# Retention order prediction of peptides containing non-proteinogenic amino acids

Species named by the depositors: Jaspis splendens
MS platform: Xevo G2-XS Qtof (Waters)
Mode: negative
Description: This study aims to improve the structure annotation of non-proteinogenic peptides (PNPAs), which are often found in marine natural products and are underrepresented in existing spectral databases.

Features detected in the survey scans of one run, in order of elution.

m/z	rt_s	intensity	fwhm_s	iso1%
311.160	579	2.9e2	1	-
134.896	580	4.2e2	1	-
311.167	580	3.7e2	1	-
116.939	580	3.8e2	1	-
325.183	580	3.0e2	2	-
187.941	580	2.7e2	1	-
117.929	580	2.6e2	1	-
102.931	580	3.0e2	1	-
195.816	580	2.5e2	2	-
102.933	580	4.6e2	2	-
311.170	581	4.2e2	1	-
100.937	582	5.1e2	1	-
195.811	582	4.0e2	2	-
134.891	582	2.6e2	1	-
117.927	582	3.1e2	1	-
325.178	582	3.0e2	1	-
199.806	583	2.7e2	1	-
134.893	583	3.0e2	1	-
195.816	583	3.2e2	1	-
325.182	584	6.2e2	1	-
197.805	584	3.8e2	1	-
134.894	584	2.7e2	1	-
325.184	585	4.2e2	3	-
134.897	585	3.0e2	1	-
311.168	586	4.4e2	2	17
325.202	587	2.6e2	1	-
241.185	587	2.6e2	1	-
102.934	587	3.8e2	1	-
117.927	587	3.2e2	2	-
311.165	588	2.6e2	1	-
100.940	588	3.0e2	1	-
313.239	588	2.9e2	1	-
311.169	588	5.1e2	1	-
195.814	589	3.4e2	1	-
134.894	589	2.8e2	1	-
117.932	589	3.7e2	1	-
187.942	589	2.5e2	1	-
339.198	589	3.1e2	3	-
311.161	589	2.5e2	1	-
325.189	589	3.9e2	2	-
391.250	589	2.7e2	1	-
325.182	590	3.3e2	1	-
144.922	590	2.5e2	1	-
102.932	590	3.1e2	1	-
339.203	590	3.3e2	1	-
102.934	591	3.7e2	1	-
311.177	591	3.4e2	1	-
540.338	591	2.7e2	1	-
117.926	591	4.2e2	0	-
134.896	591	3.5e2	0	-
311.163	591	2.7e2	1	-
311.172	592	3.9e2	1	-
117.931	592	2.4e2	3	-
540.327	592	2.6e2	3	-
297.250	593	2.6e2	2	-
197.808	594	6.0e2	5	-
195.809	594	3.1e2	2	-
117.927	594	3.7e2	2	-
144.924	594	3.6e2	0	-
311.176	594	2.4e2	1	-
187.940	594	3.0e2	2	-
325.178	595	2.7e2	2	-
134.893	595	3.2e2	1	-
102.933	595	4.5e2	3	-
325.192	595	3.7e2	1	-
199.808	595	2.6e2	1	-
339.200	595	3.0e2	1	-
269.212	595	2.6e2	1	-
102.931	595	2.6e2	1	-
231.931	596	2.5e2	1	-
540.338	596	2.4e2	1	36
134.895	596	3.2e2	1	-
117.929	596	3.3e2	1	-
199.805	596	2.6e2	1	-
195.809	597	2.6e2	1	-
99.925	597	3.0e2	1	-
325.187	597	4.0e2	1	31
114.934	597	2.7e2	0	-
117.928	597	2.9e2	1	-
100.940	597	5.0e2	1	-
339.207	598	2.4e2	1	-
195.808	598	3.9e2	2	-
197.807	599	4.2e2	3	-
117.932	599	2.6e2	1	-
117.928	599	3.7e2	2	-
114.934	599	2.9e2	0	-
102.932	600	3.3e2	3	-
311.171	600	3.0e2	1	-
99.923	600	2.6e2	1	-
269.216	601	3.3e2	1	-
199.804	601	2.7e2	1	-
117.927	601	2.9e2	2	-
325.185	601	3.6e2	1	-
144.923	602	2.8e2	1	-
197.804	602	2.5e2	1	-
102.937	602	3.2e2	1	-
117.930	603	3.3e2	1	-
311.166	603	3.0e2	1	-
99.925	603	2.6e2	1	-
339.204	603	2.9e2	1	-
555.289	604	2.8e2	1	-
195.810	604	5.0e2	1	-
134.894	604	2.8e2	1	-
325.180	604	2.7e2	1	-
116.941	604	2.9e2	1	-
134.900	605	4.1e2	2	-
187.942	605	2.5e2	3	-
157.927	605	2.4e2	1	-
117.929	605	3.9e2	1	-
339.214	606	2.8e2	1	-
100.939	606	5.0e2	1	-
555.292	606	2.6e2	1	-
199.806	607	4.0e2	1	-
102.932	607	3.8e2	1	-
325.186	607	2.9e2	2	-
195.813	608	5.1e2	3	-
117.929	608	4.1e2	1	-
231.937	608	2.6e2	1	-
339.199	608	4.4e2	1	-
325.182	608	2.5e2	1	-
129.937	609	2.6e2	1	-
197.807	610	5.3e2	5	-
199.808	610	2.6e2	1	-
195.811	610	4.2e2	2	-
99.926	610	2.6e2	2	-
197.807	611	4.4e2	1	-
325.185	611	4.2e2	2	11
311.173	611	3.2e2	1	-
102.930	611	2.6e2	1	-
195.813	612	4.7e2	2	-
197.807	612	5.7e2	2	-
117.928	612	4.9e2	0	-
144.924	612	3.3e2	1	-
199.807	613	2.6e2	1	-
277.168	613	3.9e2	2	-
339.196	613	2.6e2	1	-
117.925	613	3.1e2	2	-
144.922	613	2.9e2	0	-
199.805	614	2.5e2	1	-
102.935	614	4.9e2	1	-
325.184	614	3.5e2	1	-
187.940	614	2.6e2	1	-
277.171	614	5.6e2	1	-
134.899	615	2.8e2	1	-
325.177	615	2.8e2	2	-
339.205	615	2.5e2	2	-
391.258	615	2.6e2	1	-
555.284	615	2.9e2	1	-
117.929	615	3.2e2	2	-
197.805	615	4.1e2	0	-
187.943	616	4.0e2	1	-
311.170	616	2.8e2	1	-
216.859	616	2.9e2	0	-
555.281	616	2.5e2	1	-
339.195	616	3.3e2	1	32
197.812	616	4.1e2	2	-
99.928	616	3.2e2	1	-
231.930	617	3.6e2	1	-
102.931	617	3.1e2	2	-
554.346	617	5.6e2	2	-
325.183	618	2.6e2	1	-
277.162	618	2.5e2	1	-
134.895	618	4.1e2	1	-
116.942	619	2.6e2	1	-
231.931	619	3.1e2	0	-
555.345	619	2.5e2	1	23
339.205	619	2.4e2	1	-
117.929	619	4.5e2	2	-
101.931	619	2.9e2	0	-
197.802	620	2.7e2	1	-
195.814	620	3.7e2	1	-
102.933	620	4.4e2	1	-
134.893	620	2.9e2	1	-
197.810	620	4.1e2	1	-
216.861	620	4.5e2	1	-
144.922	620	2.7e2	1	-
271.235	620	2.5e2	1	-
555.358	621	3.2e2	1	-
187.945	621	3.4e2	0	-
339.199	621	2.6e2	1	-
555.293	621	2.5e2	1	-
197.813	621	3.2e2	2	-
554.340	621	5.8e2	1	-
311.170	621	4.0e2	1	-
102.936	622	3.7e2	0	-
117.931	622	4.2e2	1	-
297.249	622	2.4e2	1	-
115.919	622	2.6e2	1	-
117.927	622	3.3e2	1	-
250.147	622	2.4e2	1	-
195.812	622	4.6e2	1	-
325.191	623	2.6e2	1	-
118.929	623	3.2e2	2	-
144.924	625	2.6e2	2	-
99.927	625	2.6e2	2	-
134.894	625	4.2e2	2	-
197.806	625	5.0e2	3	-
102.932	625	4.2e2	2	-
231.931	625	2.4e2	1	-
339.198	625	2.8e2	1	-
199.801	625	2.8e2	1	-
115.922	625	2.9e2	1	-
197.812	626	3.0e2	1	-
195.809	626	3.3e2	2	-
339.207	626	3.0e2	1	-
325.186	627	2.9e2	1	-
102.933	627	4.9e2	2	-
231.934	627	2.5e2	1	-
144.921	628	3.2e2	1	-
197.807	628	3.0e2	1	-
187.943	628	3.7e2	1	-
136.895	628	2.9e2	1	-
134.899	628	2.6e2	2	-
114.937	628	2.5e2	1	-
311.163	628	2.4e2	1	-
115.920	628	3.3e2	1	-
187.943	628	2.9e2	1	-
231.930	628	2.4e2	1	-
117.928	629	4.1e2	2	-
102.935	629	3.6e2	1	-
195.810	629	3.6e2	2	-
104.929	629	2.4e2	2	-
99.929	629	4.0e2	0	-
101.935	629	2.7e2	1	-
118.927	629	2.7e2	0	-
311.170	629	2.6e2	1	-
187.944	630	2.9e2	2	-
136.893	630	2.8e2	0	-
325.180	630	2.5e2	3	-
231.932	630	3.2e2	1	-
134.892	631	3.6e2	1	17
197.807	631	3.9e2	4	-
195.810	631	2.8e2	3	-
231.931	632	2.5e2	3	-
325.186	632	2.8e2	2	-
339.201	632	4.9e2	1	-
391.249	632	2.5e2	3	-
136.894	633	3.1e2	0	-
99.926	633	2.6e2	2	-
100.942	633	4.6e2	1	-
117.930	633	4.2e2	2	-
101.934	633	3.8e2	1	-
114.932	633	3.6e2	1	-
339.199	634	4.2e2	1	-
197.810	634	4.1e2	1	-
216.856	634	4.5e2	1	-
102.930	634	3.2e2	1	-
129.938	634	3.2e2	1	-
115.920	634	3.0e2	2	-
187.941	635	5.0e2	1	-
134.895	635	3.3e2	2	-
118.929	635	2.6e2	1	-
136.895	635	3.5e2	1	-
339.196	635	2.6e2	1	-
555.312	635	2.5e2	1	-
568.365	635	3.5e2	1	-
102.934	636	4.8e2	1	-
311.166	636	2.5e2	2	-
195.814	637	3.7e2	1	-
197.808	637	2.5e2	2	-
187.948	637	3.2e2	1	-
144.925	637	2.7e2	1	-
134.897	637	2.9e2	2	-
136.891	637	2.8e2	2	-
197.804	637	2.7e2	1	-
187.939	637	2.4e2	1	-
197.812	637	2.6e2	1	-
99.926	638	3.1e2	2	-
104.928	638	2.9e2	3	-
174.860	638	2.7e2	1	-
102.932	638	5.1e2	1	-
187.945	638	4.6e2	2	-
117.929	638	5.0e2	3	-
146.922	638	2.4e2	1	-
136.894	639	3.5e2	1	-
102.936	639	3.9e2	1	-
118.930	639	2.6e2	1	-
231.928	639	2.6e2	1	-
197.815	639	3.9e2	0	-
325.185	639	3.1e2	1	-
144.927	640	3.8e2	0	-
216.857	640	2.5e2	0	-
115.919	640	2.5e2	1	-
195.811	640	2.5e2	3	-
174.869	640	2.7e2	1	-
101.935	640	2.4e2	2	-
146.922	640	2.9e2	1	-
187.943	641	2.8e2	2	-
197.807	641	4.4e2	1	-
144.924	641	3.2e2	1	-
104.932	641	3.6e2	1	-
117.932	641	3.1e2	1	-
187.938	641	3.4e2	1	-
213.871	641	2.9e2	0	-
555.287	641	2.6e2	1	-
101.939	642	2.6e2	1	-
117.931	642	3.0e2	1	-
134.894	643	4.2e2	3	-
99.924	643	3.5e2	1	-
216.856	643	3.1e2	1	-
391.252	643	2.6e2	1	-
299.269	643	2.5e2	1	-
297.243	644	3.4e2	1	-
231.936	644	2.6e2	3	-
101.937	644	2.9e2	1	-
325.181	644	2.8e2	1	-
339.203	644	4.8e2	1	-
115.922	644	3.7e2	1	-
117.932	644	5.4e2	1	-
115.919	644	3.6e2	2	-
99.926	645	3.9e2	2	-
297.240	645	2.6e2	1	-
134.892	645	3.6e2	2	-
144.923	645	3.5e2	2	-
216.852	645	3.3e2	1	-
391.252	645	3.5e2	1	-
102.932	645	2.8e2	1	-
199.807	646	4.8e2	3	-
325.187	646	2.8e2	1	-
101.933	646	3.9e2	1	-
136.892	646	2.7e2	1	-
297.245	647	4.1e2	2	-
118.928	647	2.6e2	1	-
377.278	647	2.6e2	1	-
299.258	647	2.8e2	1	-
136.895	647	2.8e2	1	-
199.813	647	2.5e2	1	-
144.919	647	3.7e2	1	-
299.263	647	2.6e2	1	-
200.858	648	2.4e2	2	-
144.929	648	2.9e2	2	-
117.928	648	5.5e2	3	-
216.851	648	3.1e2	2	-
297.252	648	3.7e2	1	-
114.936	648	2.4e2	1	-
236.817	648	2.5e2	1	-
199.808	649	5.2e2	1	-
297.247	649	3.3e2	1	-
134.898	649	5.2e2	1	-
216.853	649	2.9e2	1	-
118.928	649	2.4e2	0	-
99.930	649	3.8e2	1	-
295.738	649	3.0e2	1	-
297.239	649	5.1e2	0	57
339.205	649	4.0e2	1	-
325.185	649	2.4e2	1	-
136.891	650	2.6e2	2	-
144.927	650	3.7e2	1	-
637.150	650	3.4e2	1	-
216.851	650	3.3e2	0	-
234.816	650	3.2e2	1	-
299.274	650	3.2e2	1	-
339.200	650	4.8e2	1	-
102.932	650	2.7e2	2	-
295.735	651	4.0e2	1	-
297.253	651	2.9e2	1	-
271.232	651	2.5e2	1	-
637.142	651	3.7e2	1	-
199.799	651	3.5e2	1	-
234.824	651	3.3e2	3	-
297.731	651	4.1e2	2	-
115.922	651	4.8e2	2	-
136.890	651	3.2e2	1	-
377.282	652	3.3e2	1	-
377.267	652	3.2e2	1	-
101.929	652	2.9e2	1	-
316.777	652	3.4e2	1	-
391.251	652	2.5e2	1	-
637.169	652	2.4e2	1	-
114.935	652	4.1e2	1	-
217.852	652	2.5e2	1	-
144.929	652	5.2e2	1	-
98.939	652	3.8e2	1	-
199.804	653	6.4e2	4	-
117.933	653	5.4e2	1	-
114.936	653	5.5e2	1	-
178.843	653	3.3e2	2	-
118.923	653	3.0e2	1	-
199.850	653	3.6e2	1	-
295.737	654	2.8e2	2	-
114.933	654	5.2e2	2	-
316.783	654	2.8e2	1	-
638.157	654	3.2e2	2	-
136.893	654	2.8e2	1	-
118.928	654	2.8e2	4	-
199.858	654	2.5e2	2	-
98.942	654	2.8e2	2	-
269.213	654	3.5e2	2	-
234.822	654	3.8e2	2	-
391.247	654	3.1e2	2	-
713.176	656	2.9e2	2	-
257.851	656	3.0e2	2	-
297.242	656	5.6e2	3	-
99.931	656	4.4e2	2	-
178.845	656	2.4e2	1	-
299.260	656	4.6e2	1	-
713.188	656	4.8e2	2	-
297.737	656	3.6e2	2	-
316.778	657	2.5e2	1	-
199.812	657	5.3e2	0	-
